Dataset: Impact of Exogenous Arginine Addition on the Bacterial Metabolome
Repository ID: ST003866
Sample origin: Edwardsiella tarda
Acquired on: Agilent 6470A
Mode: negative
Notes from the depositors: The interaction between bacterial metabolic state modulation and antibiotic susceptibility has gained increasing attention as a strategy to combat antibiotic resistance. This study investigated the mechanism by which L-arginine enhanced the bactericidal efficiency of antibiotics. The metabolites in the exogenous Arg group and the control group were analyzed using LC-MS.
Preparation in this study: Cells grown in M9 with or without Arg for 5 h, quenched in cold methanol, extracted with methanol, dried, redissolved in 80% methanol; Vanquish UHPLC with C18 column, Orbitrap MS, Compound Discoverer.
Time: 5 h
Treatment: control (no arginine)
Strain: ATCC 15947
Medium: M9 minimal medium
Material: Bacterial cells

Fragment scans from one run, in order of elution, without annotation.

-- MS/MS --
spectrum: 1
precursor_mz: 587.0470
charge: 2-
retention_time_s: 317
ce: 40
88.039 / 9
93.335 / 6
96.969 / 8
108.246 / 5
120.578 / 6
127.050 / 6
134.047 / 7
219.437 / 38
230.854 / 8
323.384 / 7
362.406 / 6
446.598 / 6
587.043 / 100

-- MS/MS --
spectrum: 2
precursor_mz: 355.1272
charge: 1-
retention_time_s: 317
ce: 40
78.958 / 57
96.969 / 27
114.018 / 35
140.071 / 60
158.082 / 88
222.125 / 62
224.756 / 40
240.135 / 38
355.127 / 100

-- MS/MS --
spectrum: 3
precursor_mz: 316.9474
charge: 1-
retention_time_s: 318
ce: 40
112.984 / 100
128.995 / 7
135.043 / 4
144.990 / 5
149.001 / 5
163.038 / 5
164.996 / 6
169.007 / 7
180.972 / 9
181.049 / 20
192.991 / 7
212.997 / 4
214.992 / 6
221.102 / 10
221.128 / 6
249.037 / 10
253.009 / 4

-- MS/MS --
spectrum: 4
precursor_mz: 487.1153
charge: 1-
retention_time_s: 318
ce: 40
78.958 / 100
96.968 / 18
357.089 / 36
369.088 / 15
487.115 / 42

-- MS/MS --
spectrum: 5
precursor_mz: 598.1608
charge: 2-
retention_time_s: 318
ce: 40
83.012 / 2
88.039 / 3
96.968 / 10
111.019 / 8
127.050 / 3
128.034 / 6
129.066 / 4
130.086 / 2
158.924 / 23
176.935 / 3
184.072 / 3
211.001 / 3
213.123 / 3
238.119 / 3
272.123 / 2
272.955 / 9
300.044 / 2
303.449 / 4
323.027 / 4
384.982 / 6
402.994 / 15
403.201 / 2
447.183 / 4
589.153 / 4
598.159 / 100
608.262 / 3
695.449 / 2
793.321 / 4

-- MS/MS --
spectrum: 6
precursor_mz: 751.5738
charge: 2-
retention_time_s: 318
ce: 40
134.046 / 9
158.924 / 7
176.934 / 2
208.037 / 3
220.720 / 3
220.746 / 6
272.956 / 3
284.903 / 3
292.810 / 5
309.812 / 3
309.987 / 2
310.822 / 6
324.800 / 7
328.044 / 2
339.077 / 4
340.081 / 2
346.055 / 6
391.989 / 3
406.840 / 2
408.011 / 3
541.896 / 3
563.996 / 2
578.084 / 2
625.955 / 5
709.124 / 11
710.128 / 2
729.362 / 3
751.572 / 100

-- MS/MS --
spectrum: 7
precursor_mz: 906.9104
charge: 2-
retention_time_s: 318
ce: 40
127.049 / 6
128.034 / 12
141.065 / 20
156.040 / 6
167.081 / 5
177.065 / 4
185.056 / 34
201.134 / 6
218.179 / 10
218.207 / 10
221.055 / 6
229.082 / 6
240.134 / 5
265.045 / 6
419.242 / 23
517.239 / 5
646.298 / 27
647.304 / 4
782.860 / 5
875.354 / 7
875.892 / 12
884.905 / 7
888.896 / 19
889.406 / 7
897.903 / 76
898.405 / 45
898.909 / 11
906.909 / 100

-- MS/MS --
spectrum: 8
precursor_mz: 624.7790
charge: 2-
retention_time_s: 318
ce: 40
88.039 / 17
96.008 / 7
96.968 / 5
111.018 / 11
127.050 / 9
128.034 / 30
144.077 / 21
155.082 / 12
158.924 / 8
166.061 / 5
174.088 / 7
199.072 / 18
218.229 / 11
218.256 / 27
230.855 / 14
238.872 / 4
272.866 / 7
303.463 / 4
402.994 / 9
413.909 / 7
456.913 / 12
528.234 / 4
573.588 / 6
574.278 / 8
602.626 / 13
615.774 / 34
616.274 / 17
624.778 / 100

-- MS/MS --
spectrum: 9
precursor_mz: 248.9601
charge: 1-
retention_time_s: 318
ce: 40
72.992 / 6
112.984 / 90
116.995 / 6
119.049 / 9
135.044 / 17
137.060 / 15
145.010 / 5
163.039 / 20
164.996 / 6
181.050 / 100
185.022 / 5
203.032 / 7

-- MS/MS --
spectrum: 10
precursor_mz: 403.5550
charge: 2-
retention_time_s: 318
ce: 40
75.080 / 4
78.958 / 100
88.039 / 27
96.968 / 13
107.035 / 4
116.049 / 5
124.039 / 23
134.046 / 28
141.066 / 12
152.995 / 5
156.645 / 5
158.924 / 9
167.045 / 12
185.056 / 6
221.535 / 21
246.516 / 6
256.091 / 8
267.232 / 25
297.480 / 5
336.026 / 5
339.077 / 5
382.552 / 9
385.153 / 17
403.555 / 15
720.955 / 5

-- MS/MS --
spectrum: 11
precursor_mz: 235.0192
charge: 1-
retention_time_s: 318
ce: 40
87.924 / 56
90.947 / 4
92.994 / 7
102.947 / 50
102.999 / 5
103.919 / 100
104.927 / 7
104.995 / 4
105.935 / 6
106.943 / 7
107.010 / 5
116.994 / 4
123.945 / 10
127.017 / 5
128.995 / 7
130.994 / 9
142.991 / 4
146.937 / 35
151.000 / 16
166.923 / 7
166.992 / 8
167.032 / 93
170.987 / 14
171.006 / 11
190.927 / 9
194.987 / 11
214.994 / 11

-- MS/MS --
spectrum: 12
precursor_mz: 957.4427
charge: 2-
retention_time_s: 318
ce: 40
137.034 / 3
153.065 / 3
154.061 / 19
166.060 / 2
167.044 / 3
170.092 / 3
184.072 / 2
193.072 / 2
210.087 / 3
219.404 / 2
219.431 / 4
224.113 / 2
225.136 / 6
243.146 / 3
256.145 / 2
257.197 / 3
371.241 / 4
378.140 / 3
518.310 / 4
731.319 / 2
935.430 / 18
935.928 / 13
936.426 / 3
942.443 / 4
942.935 / 4
947.991 / 2
948.461 / 2
957.441 / 100

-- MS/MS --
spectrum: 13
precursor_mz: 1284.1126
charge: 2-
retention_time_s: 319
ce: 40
196.061 / 5
201.135 / 5
217.567 / 12
217.594 / 10
222.124 / 6
279.146 / 17
297.156 / 27
366.188 / 7
391.183 / 4
408.212 / 10
419.241 / 21
420.243 / 5
561.247 / 4
646.299 / 37
647.304 / 11
1216.568 / 3
1217.089 / 4
1225.585 / 10
1226.086 / 6
1262.095 / 5
1262.600 / 5
1266.101 / 10
1266.615 / 13
1275.107 / 43
1275.609 / 50
1276.103 / 25
1276.614 / 4
1284.113 / 100

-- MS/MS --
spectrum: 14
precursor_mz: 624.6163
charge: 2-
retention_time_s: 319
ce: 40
88.039 / 34
96.008 / 12
111.019 / 41
126.066 / 13
127.050 / 26
128.034 / 48
144.077 / 48
155.082 / 35
158.925 / 24
199.072 / 46
217.564 / 37
217.604 / 12
224.746 / 13
224.768 / 18
230.855 / 28
253.262 / 12
272.867 / 17
366.523 / 12
402.993 / 28
413.908 / 19
456.916 / 30
567.093 / 14
573.591 / 15
574.273 / 23
602.624 / 32
615.770 / 100
616.276 / 46
624.617 / 19

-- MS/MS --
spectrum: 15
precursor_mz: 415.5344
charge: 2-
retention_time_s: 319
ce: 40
78.958 / 100
134.046 / 7
217.769 / 14
394.528 / 4
710.105 / 5
752.114 / 7

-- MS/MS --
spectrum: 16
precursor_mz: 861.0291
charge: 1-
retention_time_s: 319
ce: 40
78.958 / 37
127.051 / 5
158.924 / 5
214.859 / 12
225.816 / 5
230.855 / 24
284.901 / 11
292.810 / 48
309.814 / 19
310.821 / 69
318.043 / 6
324.800 / 100
347.900 / 6
457.726 / 6
458.440 / 6
541.897 / 14
558.897 / 14
625.956 / 16
730.183 / 7
819.020 / 16
843.026 / 25
861.026 / 45

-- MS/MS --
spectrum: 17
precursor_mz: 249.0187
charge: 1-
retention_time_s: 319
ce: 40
101.019 / 5
112.984 / 100
116.994 / 6
119.049 / 6
135.044 / 12
137.059 / 10
144.990 / 5
145.009 / 5
163.039 / 14
164.996 / 5
178.995 / 5
180.991 / 4
181.050 / 63
185.002 / 4
208.985 / 5
218.922 / 12
228.992 / 7

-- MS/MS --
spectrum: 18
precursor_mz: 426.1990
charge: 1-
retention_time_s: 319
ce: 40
78.958 / 36
111.018 / 15
114.018 / 33
127.050 / 26
131.045 / 27
134.046 / 23
165.102 / 38
185.021 / 14
224.760 / 20
230.915 / 15
254.048 / 14
293.161 / 20
311.172 / 48
362.892 / 14
426.196 / 100

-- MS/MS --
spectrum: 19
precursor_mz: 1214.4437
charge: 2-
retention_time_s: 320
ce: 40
186.076 / 9
198.040 / 18
214.071 / 100
215.075 / 15
216.050 / 26
218.935 / 5
218.956 / 12
218.978 / 8
256.083 / 4
258.061 / 8
300.073 / 15
301.075 / 5
303.470 / 9
303.512 / 6
303.601 / 4
318.082 / 5
1018.322 / 5
1114.417 / 10
1114.912 / 7
1120.390 / 6
1176.938 / 6
1177.446 / 4
1204.948 / 15
2326.726 / 4

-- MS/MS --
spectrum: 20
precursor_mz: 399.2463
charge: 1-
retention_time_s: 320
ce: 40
78.958 / 100
96.968 / 29
357.089 / 17

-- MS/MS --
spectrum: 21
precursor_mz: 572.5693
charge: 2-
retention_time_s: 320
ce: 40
88.039 / 2
96.007 / 3
96.968 / 7
116.070 / 4
128.034 / 2
129.103 / 2
131.072 / 2
134.046 / 5
201.130 / 2
221.881 / 8
236.658 / 2
245.737 / 2
280.858 / 3
300.164 / 2
329.973 / 2
347.059 / 2
408.007 / 2
572.570 / 100
614.009 / 3
965.958 / 2
1066.179 / 7

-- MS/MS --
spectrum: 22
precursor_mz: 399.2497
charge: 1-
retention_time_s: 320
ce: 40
78.958 / 100
96.968 / 29
357.089 / 18

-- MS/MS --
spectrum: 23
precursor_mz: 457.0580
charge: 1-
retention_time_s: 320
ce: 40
78.958 / 100
96.969 / 28
217.939 / 29
217.965 / 10
357.091 / 17
399.100 / 58
457.053 / 5

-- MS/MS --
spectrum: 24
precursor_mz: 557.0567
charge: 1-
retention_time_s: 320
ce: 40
71.049 / 13
78.958 / 100
96.969 / 12
146.081 / 15
172.998 / 29
181.027 / 16
208.037 / 19
218.208 / 57
218.235 / 60
224.281 / 13
230.021 / 13
248.030 / 44
270.013 / 25
302.042 / 20
361.062 / 29
379.070 / 25
392.012 / 17
401.052 / 25
469.041 / 77

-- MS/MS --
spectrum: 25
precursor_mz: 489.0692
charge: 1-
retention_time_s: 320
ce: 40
60.900 / 9
78.958 / 100
80.983 / 7
96.968 / 14
134.046 / 22
172.998 / 9
218.196 / 26
218.237 / 10
224.778 / 8
230.019 / 14
248.030 / 26
258.113 / 8
301.056 / 13
302.040 / 12
352.854 / 10
361.061 / 16
379.070 / 22

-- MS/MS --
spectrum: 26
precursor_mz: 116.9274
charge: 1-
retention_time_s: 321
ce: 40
73.028 / 1
99.925 / 17
100.925 / 1
116.928 / 100

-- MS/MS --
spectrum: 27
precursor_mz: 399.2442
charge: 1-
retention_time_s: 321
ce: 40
78.958 / 100
96.968 / 29
357.089 / 17

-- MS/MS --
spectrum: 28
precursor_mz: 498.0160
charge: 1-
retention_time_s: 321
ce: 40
78.958 / 100
96.968 / 21
142.028 / 8
169.895 / 10
185.901 / 13
196.895 / 18
218.276 / 57
247.939 / 10
263.919 / 34
382.207 / 14
383.196 / 11
391.991 / 25
410.001 / 83
452.011 / 63

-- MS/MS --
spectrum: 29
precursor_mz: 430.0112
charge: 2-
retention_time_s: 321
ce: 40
78.958 / 100
781.063 / 7

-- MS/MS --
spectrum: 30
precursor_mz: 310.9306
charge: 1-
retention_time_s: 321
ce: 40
78.957 / 5
88.039 / 10
96.958 / 5
108.055 / 5
116.927 / 12
118.965 / 12
135.030 / 6
136.984 / 5
137.021 / 4
143.012 / 5
143.070 / 20
146.960 / 55
148.840 / 4
159.005 / 4
174.955 / 100
179.011 / 6
183.006 / 5
187.000 / 5
207.007 / 5
242.943 / 7
291.011 / 6
292.973 / 4

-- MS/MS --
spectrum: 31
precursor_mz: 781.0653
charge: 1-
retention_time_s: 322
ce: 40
78.958 / 89
136.164 / 13
214.860 / 46
218.940 / 34
218.961 / 71
218.983 / 33
230.855 / 69
245.842 / 29
247.858 / 28
271.857 / 17
284.902 / 28
781.063 / 100

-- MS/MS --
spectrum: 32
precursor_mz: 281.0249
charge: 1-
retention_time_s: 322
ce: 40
68.994 / 36
96.959 / 83
120.989 / 32
128.994 / 69
129.015 / 44
132.989 / 61
133.026 / 47
136.984 / 31
137.003 / 49
138.999 / 44
140.995 / 38
144.990 / 53
152.996 / 44
156.989 / 77
157.009 / 54
163.000 / 34
164.996 / 43
172.985 / 37
176.995 / 80
177.016 / 78
179.011 / 50
192.990 / 38
197.003 / 100
197.021 / 54
217.030 / 39
220.985 / 39
240.991 / 38
260.999 / 41

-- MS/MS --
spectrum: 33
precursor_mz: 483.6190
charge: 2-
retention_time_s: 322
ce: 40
67.029 / 7
78.958 / 51
96.968 / 17
107.035 / 4
110.035 / 74
111.019 / 10
134.046 / 100
202.109 / 8
211.000 / 16
221.348 / 8
316.040 / 7
414.120 / 6
418.068 / 5
483.619 / 59
663.210 / 7
857.209 / 6

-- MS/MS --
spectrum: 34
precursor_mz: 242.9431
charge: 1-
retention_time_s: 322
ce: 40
118.965 / 18
128.996 / 21
130.992 / 5
146.960 / 74
174.955 / 100
199.000 / 6
218.172 / 18

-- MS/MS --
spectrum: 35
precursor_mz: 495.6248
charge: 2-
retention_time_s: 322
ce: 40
78.958 / 25
96.968 / 7
107.035 / 5
134.046 / 100
202.109 / 10
211.001 / 7
217.569 / 13
267.233 / 9
495.624 / 14
663.202 / 5

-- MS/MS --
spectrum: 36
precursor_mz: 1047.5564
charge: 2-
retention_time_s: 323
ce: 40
165.102 / 4
200.071 / 3
201.121 / 3
208.109 / 8
208.144 / 6
210.088 / 3
226.119 / 17
251.151 / 6
336.204 / 4
354.215 / 6
412.257 / 3
437.253 / 7
451.268 / 4
454.278 / 11
469.276 / 6
551.294 / 5
566.293 / 4
612.314 / 3
994.517 / 15
995.018 / 14
995.516 / 5
1021.584 / 4
1023.530 / 3
1038.549 / 59
1039.051 / 62
1039.552 / 31
1040.054 / 7
1047.554 / 100

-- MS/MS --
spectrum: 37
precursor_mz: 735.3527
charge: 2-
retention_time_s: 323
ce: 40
113.034 / 4
113.071 / 3
119.049 / 5
127.050 / 6
128.034 / 3
129.102 / 2
153.066 / 6
166.061 / 3
167.045 / 4
176.071 / 9
184.071 / 5
184.108 / 9
210.087 / 4
210.124 / 2
221.167 / 3
241.093 / 2
257.198 / 14
290.152 / 2
378.142 / 2
386.256 / 4
404.265 / 5
684.825 / 4
691.323 / 8
691.829 / 3
713.339 / 42
713.841 / 23
714.345 / 3
735.354 / 100

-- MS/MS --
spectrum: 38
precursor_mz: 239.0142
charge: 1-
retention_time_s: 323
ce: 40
61.987 / 7
78.999 / 5
79.956 / 6
87.004 / 10
94.993 / 5
102.955 / 32
107.049 / 5
114.999 / 12
125.023 / 6
135.005 / 21
138.054 / 6
154.992 / 5
155.012 / 12
163.886 / 9
166.909 / 6
170.988 / 5
171.011 / 100
171.066 / 6
175.018 / 12
181.896 / 41
183.912 / 67
195.027 / 9
198.983 / 9
199.002 / 5
218.989 / 9
219.009 / 7
222.262 / 10
239.017 / 34

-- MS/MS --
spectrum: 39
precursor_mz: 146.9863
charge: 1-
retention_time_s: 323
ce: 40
61.987 / 6
68.995 / 38
87.924 / 6
90.021 / 3
90.932 / 5
96.027 / 3
99.004 / 7
102.948 / 10
118.965 / 6
126.999 / 12
146.986 / 100

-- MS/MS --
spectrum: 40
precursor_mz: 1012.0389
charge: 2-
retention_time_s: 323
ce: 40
208.109 / 8
208.144 / 5
226.119 / 14
243.182 / 4
251.150 / 5
354.216 / 7
437.252 / 6
454.278 / 11
469.278 / 6
551.294 / 5
612.313 / 6
988.030 / 5
988.522 / 5
994.518 / 13
995.015 / 7
1003.031 / 90
1003.531 / 76
1004.028 / 19
1012.036 / 100

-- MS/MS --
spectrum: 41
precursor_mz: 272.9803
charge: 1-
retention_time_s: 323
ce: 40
70.992 / 5
92.994 / 100
94.993 / 5
104.995 / 5
116.994 / 5
120.989 / 6
126.949 / 5
142.992 / 32
169.009 / 9
170.986 / 20
180.989 / 12
186.982 / 7
189.015 / 7
190.993 / 11
204.990 / 7
205.011 / 5
205.031 / 15
208.984 / 38
209.023 / 5
228.990 / 13
232.984 / 7
253.015 / 7
272.979 / 7

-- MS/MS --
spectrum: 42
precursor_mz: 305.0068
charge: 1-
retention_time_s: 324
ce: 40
61.987 / 5
78.958 / 9
92.994 / 11
104.995 / 5
146.960 / 14
152.995 / 5
154.991 / 28
155.045 / 6
174.955 / 20
182.986 / 7
192.989 / 5
202.993 / 9
220.983 / 21
223.000 / 5
240.989 / 7
268.962 / 5
270.940 / 22
286.971 / 100

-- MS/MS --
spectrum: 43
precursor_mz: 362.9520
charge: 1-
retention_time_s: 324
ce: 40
73.019 / 6
99.925 / 9
108.044 / 7
115.919 / 9
136.076 / 16
138.055 / 46
158.978 / 12
182.046 / 6
183.929 / 6
202.928 / 7
220.173 / 45
227.082 / 11
227.202 / 9
237.147 / 7
242.104 / 17
257.129 / 100
270.922 / 63
272.902 / 13
290.045 / 7
316.865 / 9
344.940 / 86
345.110 / 28
345.938 / 9
346.920 / 86
347.919 / 10
362.951 / 96

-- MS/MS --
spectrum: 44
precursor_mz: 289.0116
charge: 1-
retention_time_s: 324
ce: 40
68.994 / 29
87.918 / 22
87.924 / 21
92.994 / 27
103.918 / 34
111.005 / 29
116.995 / 34
127.001 / 22
128.996 / 90
137.002 / 29
141.015 / 22
144.990 / 42
154.992 / 45
156.990 / 31
161.022 / 23
164.996 / 100
174.955 / 34
174.982 / 22
176.996 / 30
180.989 / 24
185.002 / 42
204.990 / 29
205.009 / 43
221.075 / 74
225.016 / 58
269.006 / 23
270.923 / 28
271.004 / 26

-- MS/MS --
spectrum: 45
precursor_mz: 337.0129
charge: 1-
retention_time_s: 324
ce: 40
78.958 / 100
96.959 / 22
99.019 / 21
116.995 / 37
120.990 / 16
128.996 / 22
155.045 / 91
161.022 / 17
164.996 / 17
166.992 / 33
171.008 / 16
171.040 / 41
172.884 / 15
194.986 / 17
199.036 / 29
200.880 / 19
204.990 / 18
214.994 / 43
232.984 / 48
234.999 / 20
243.841 / 16
261.088 / 35
298.992 / 18
305.077 / 19

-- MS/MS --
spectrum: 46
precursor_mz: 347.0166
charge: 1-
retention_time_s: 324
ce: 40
52.893 / 60
98.917 / 52
128.995 / 72
156.990 / 63
194.986 / 61
196.111 / 57
222.996 / 100
262.993 / 56
347.013 / 94

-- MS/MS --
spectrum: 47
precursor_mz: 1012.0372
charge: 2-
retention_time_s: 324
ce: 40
165.102 / 5
167.081 / 4
201.121 / 4
208.109 / 11
208.144 / 7
226.119 / 18
251.151 / 7
336.203 / 5
354.215 / 7
437.252 / 8
451.267 / 5
454.278 / 13
469.276 / 7
551.294 / 6
612.315 / 7
629.342 / 5
988.026 / 7
988.527 / 8
994.518 / 15
995.020 / 14
995.518 / 6
1003.032 / 93
1003.532 / 100
1004.032 / 50
1004.531 / 9
1012.037 / 99
1013.538 / 10
1021.581 / 5

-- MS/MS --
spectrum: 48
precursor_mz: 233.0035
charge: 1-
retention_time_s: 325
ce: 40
85.929 / 3
92.995 / 3
94.993 / 3
101.924 / 6
104.995 / 3
108.990 / 3
109.008 / 3
116.994 / 7
125.001 / 3
128.994 / 5
129.015 / 5
136.932 / 7
144.942 / 3
144.990 / 12
145.008 / 3
149.001 / 4
149.021 / 4
163.001 / 2
164.926 / 11
164.996 / 11
166.992 / 3
169.008 / 2
172.984 / 14
185.004 / 3
192.992 / 16
204.990 / 3
212.997 / 35
233.004 / 100

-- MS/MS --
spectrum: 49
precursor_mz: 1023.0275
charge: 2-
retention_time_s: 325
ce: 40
208.109 / 6
208.145 / 6
218.955 / 10
226.119 / 11
251.151 / 5
354.215 / 5
434.239 / 10
437.250 / 4
454.277 / 10
476.256 / 8
500.249 / 4
527.260 / 6
545.271 / 5
551.294 / 6
589.262 / 8
816.387 / 9
999.018 / 12
999.517 / 10
1000.018 / 5
1005.511 / 15
1006.007 / 10
1006.520 / 6
1014.022 / 84
1014.522 / 86
1015.021 / 41
1015.512 / 6
1023.026 / 100
1024.532 / 18

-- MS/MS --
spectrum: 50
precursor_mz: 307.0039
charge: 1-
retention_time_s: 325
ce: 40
92.994 / 12
102.956 / 100
111.005 / 15
112.985 / 23
116.995 / 19
118.993 / 12
126.880 / 48
128.995 / 13
152.996 / 30
155.014 / 12
159.005 / 22
170.870 / 25
171.010 / 16
175.000 / 20
179.012 / 20
182.988 / 34
202.994 / 23
210.982 / 15
223.001 / 21
224.978 / 18
266.988 / 14
270.923 / 33
288.967 / 15
288.998 / 18
307.006 / 43

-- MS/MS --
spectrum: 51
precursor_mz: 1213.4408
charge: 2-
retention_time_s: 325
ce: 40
186.077 / 1
198.040 / 4
214.050 / 1
214.071 / 19
215.075 / 1
216.050 / 5
224.750 / 1
224.772 / 1
245.448 / 1
250.129 / 1
258.062 / 1
273.828 / 1
300.073 / 4
303.351 / 1
303.387 / 1
303.472 / 1
318.080 / 1
460.763 / 1
648.931 / 1
1020.367 / 1
1113.913 / 2
1114.409 / 2
1120.401 / 2
1137.685 / 1
1204.429 / 3
1204.920 / 2
1213.436 / 100
2000.061 / 1
